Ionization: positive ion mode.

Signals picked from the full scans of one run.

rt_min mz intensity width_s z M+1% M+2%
8.00 100.509 1.8e1 8 - - -
8.00 102.017 8.1e0 6 - - -
8.00 607.330 5.1e0 4 - - -
8.00 102.509 3.0e0 4 - - -
8.01 283.254 7.1e0 4 - - -
8.03 137.993 6.1e0 4 - - -
8.03 111.986 3.1e1 8 - - -
8.03 145.928 1.0e1 4 - - -
8.03 140.996 6.1e0 4 - - -
8.04 636.254 8.1e0 7 - - -
8.04 286.888 4.1e0 4 - - -
8.05 567.326 1.7e1 4 - - -
8.06 115.967 1.6e1 8 - - -
8.06 155.968 4.1e0 2 - - -
8.06 112.113 2.0e0 3 - - -
8.07 117.935 8.1e0 5 - - -
8.07 139.000 6.1e0 4 - - -
8.07 204.981 2.0e0 5 - - -
8.08 117.943 8.5e0 5 - - -
8.08 147.971 3.2e0 3 - - -
8.09 169.979 1.5e1 7 - - -
8.09 100.016 8.1e0 4 - - -
8.09 176.973 4.1e0 3 - - -
8.09 101.504 3.0e0 2 - - -
8.10 129.952 7.1e0 3 - - -
8.10 148.967 2.0e0 3 - - -
8.11 143.965 1.6e1 3 - - -
8.12 158.004 1.2e1 5 - - -
8.13 113.014 6.2e0 6 - - -
8.14 275.891 8.1e0 6 - - -
8.14 129.956 5.1e0 7 - - -
8.16 139.988 1.8e1 4 - - -
8.16 199.184 2.0e0 3 - - -
8.17 391.302 3.0e0 5 - - -
8.18 111.984 2.9e1 4 - - -
8.18 102.038 3.0e0 4 - - -
8.18 179.002 3.0e0 3 - - -
8.18 239.882 2.0e0 4 - - -
8.19 100.509 1.6e1 8 - - -
8.19 112.516 1.0e1 8 - - -
8.19 111.521 1.2e1 7 - - -
8.19 130.009 1.1e1 3 - - -
8.19 153.982 5.1e0 6 - - -
8.19 1461.405 2.0e0 4 - - -
8.20 143.959 1.4e1 3 - - -
8.20 104.505 2.0e0 4 - - -
8.21 236.942 1.1e1 6 - - -
8.22 112.960 1.4e1 6 - - -
8.22 182.982 1.3e1 5 - - -
8.22 184.984 1.2e1 4 - - -
8.22 101.073 6.9e0 5 - - -
8.24 201.022 8.1e0 8 - - -
8.24 102.510 3.0e0 5 - - -
8.24 228.202 2.8e1 6 - - -
8.24 171.993 1.8e1 4 - - -
8.24 212.884 3.0e0 3 - - -
8.25 1464.333 2.0e0 4 - - -
8.26 140.999 7.1e0 5 - - -
8.28 154.994 2.4e1 10 - - -
8.28 126.958 9.1e0 3 - - -
8.28 193.166 7.1e0 2 - - -
8.29 100.512 2.0e1 17 - - -
8.29 101.013 2.0e0 4 - - -
8.30 156.972 1.6e1 4 - - -
8.30 129.946 4.1e0 5 - - -
8.30 102.011 7.1e0 4 - - -
8.31 137.993 5.1e0 7 - - -
8.32 111.984 2.6e1 8 - - -
8.32 158.008 1.5e1 6 - - -
8.32 159.965 1.0e1 4 - - -
8.33 228.202 2.3e1 3 - - -
8.33 115.969 2.0e1 15 - - -
8.34 171.995 1.6e1 4 - - -
8.34 183.977 5.1e0 5 - - -
8.35 130.007 9.3e0 4 - - -
8.35 100.014 4.1e0 4 - - -
8.36 117.960 1.3e1 4 - - -
8.38 110.525 3.9e0 8 - - -
8.39 111.524 1.3e1 10 - - -
8.40 497.300 3.0e0 3 - - -
8.41 100.010 7.1e0 5 - - -
8.41 200.001 3.0e0 5 - - -
8.42 258.893 1.3e1 7 - - -
8.42 254.932 3.0e0 3 - - -
8.43 169.984 2.4e1 5 - - -
8.45 109.518 2.0e0 10 - - -
8.46 139.030 4.1e0 5 - - -
8.46 117.936 6.1e0 2 - - -
8.46 144.981 4.1e0 5 - - -
8.47 138.977 6.1e0 5 - - -
8.48 184.989 1.2e1 5 - - -
8.48 228.201 1.0e1 4 - - -
8.48 155.009 6.6e0 4 - - -
8.48 102.508 3.0e0 4 - - -
8.48 101.964 2.0e0 5 - - -
8.49 110.020 2.9e1 29 - - -
8.49 114.972 8.1e0 4 - - -
8.50 303.893 1.0e1 4 - - -
8.51 154.990 1.7e1 5 - - -
8.51 111.523 1.5e1 11 - - -
8.51 101.073 1.1e1 5 - - -
8.51 127.974 4.1e0 2 - - -
8.51 109.518 2.0e0 10 - - -
8.52 143.959 1.5e1 9 - - -
8.52 140.994 9.1e0 6 - - -
8.52 155.987 5.1e0 5 - - -
8.52 109.023 3.0e0 4 - - -
8.52 485.309 2.0e0 3 - - -
8.52 139.026 3.0e0 5 - - -
8.53 140.962 8.3e0 4 - - -
8.53 282.906 4.1e0 6 - - -
8.53 185.985 4.1e0 4 - - -
8.54 149.958 8.1e0 6 - - -
8.57 156.967 1.2e1 5 - - -
8.57 114.978 1.1e1 3 - - -
8.57 100.508 1.9e1 6 - - -
8.57 149.025 4.1e0 3 - - -
8.58 258.889 1.0e1 5 - - -
8.58 265.116 9.1e0 3 - - -
8.59 241.890 1.8e1 5 - - -
8.59 110.522 4.1e0 7 - - -
8.59 116.966 3.0e0 5 - - -
8.60 111.986 2.0e1 13 - - -
8.60 154.997 1.3e1 2 - - -
8.61 112.963 1.4e1 7 - - -
8.61 112.522 1.0e1 9 - - -
8.61 129.043 4.1e0 3 - - -
8.63 102.091 6.1e0 5 - - -
8.63 139.989 1.8e1 5 - - -
8.63 158.002 1.7e1 4 - - -
8.63 113.019 7.1e0 4 - - -
8.64 105.963 2.0e0 5 - - -
8.65 169.980 2.0e1 4 - - -
8.65 110.022 1.9e1 3 - - -
8.68 115.967 2.2e1 16 - - -
8.68 111.984 1.9e1 3 - - -
8.68 113.014 7.1e0 4 - - -
8.68 125.969 8.1e0 4 - - -
8.68 262.869 5.1e0 6 - - -
8.68 109.519 2.0e0 4 - - -
8.69 182.985 1.6e1 5 - - -
8.69 101.510 5.1e0 11 - - -
8.69 109.021 4.1e0 6 - - -
8.72 160.975 7.1e0 2 - - -
8.73 158.005 1.5e1 4 - - -
8.74 102.022 9.1e0 4 - - -
8.74 143.008 2.1e0 5 - - -
8.76 187.967 5.1e0 4 - - -
8.76 242.897 4.1e0 3 - - -
8.77 241.887 2.4e1 6 - - -
8.77 154.996 1.9e1 4 - - -
8.77 101.074 4.1e0 6 - - -
8.79 241.880 1.9e1 5 - - -
8.79 112.521 1.2e1 5 - - -
8.79 102.091 5.1e0 4 - - -
8.79 137.995 4.9e0 4 - - -
8.79 131.937 3.0e0 6 - - -
8.80 145.927 1.1e1 4 - - -
8.81 109.019 2.0e0 4 - - -
8.82 115.967 2.3e1 4 - - -
8.82 143.961 1.3e1 5 - - -
8.83 102.018 9.6e0 8 - - -
8.84 100.510 2.1e1 17 - - -
8.84 199.990 7.1e0 4 - - -
8.85 417.251 3.0e0 4 - - -
8.86 140.959 4.1e0 4 - - -
8.87 139.989 2.0e1 14 - - -
8.87 169.982 1.6e1 7 - - -
8.87 187.962 7.1e0 6 - - -
8.87 117.933 5.1e0 8 - - -
8.87 155.983 5.1e0 2 - - -
8.87 195.913 2.0e0 3 - - -
8.89 155.000 1.5e1 4 - - -
8.89 113.017 1.1e1 7 - - -
8.89 126.956 4.1e0 6 - - -
8.90 158.008 2.2e1 2 - - -
8.90 117.963 7.1e0 5 - - -
8.90 467.294 3.0e0 5 - - -
8.90 109.018 3.0e0 5 - - -
8.91 131.935 2.0e0 3 - - -
8.92 112.959 1.5e1 6 - - -
8.92 146.980 6.1e0 3 - - -
8.93 130.011 1.0e1 5 - - -
8.94 100.511 2.6e1 44 - - -
8.94 184.985 2.0e1 9 - - -
8.94 114.976 1.0e1 10 - - -
8.95 110.020 3.5e1 16 - - -
8.95 159.967 1.5e1 3 - - -
8.95 172.000 1.4e1 5 - - -
8.96 111.520 2.0e1 10 - - -
8.96 242.887 5.1e0 6 - - -
8.97 113.017 1.0e1 8 - - -
8.97 129.957 5.1e0 5 - - -
8.98 144.986 8.5e0 3 - - -
8.98 199.990 3.0e0 6 - - -
8.99 410.168 1.2e1 4 - - -
8.99 131.967 8.1e0 4 - - -
9.00 102.507 4.1e0 3 - - -
9.01 267.125 2.4e1 4 - - -
9.01 101.074 5.1e0 5 - - -
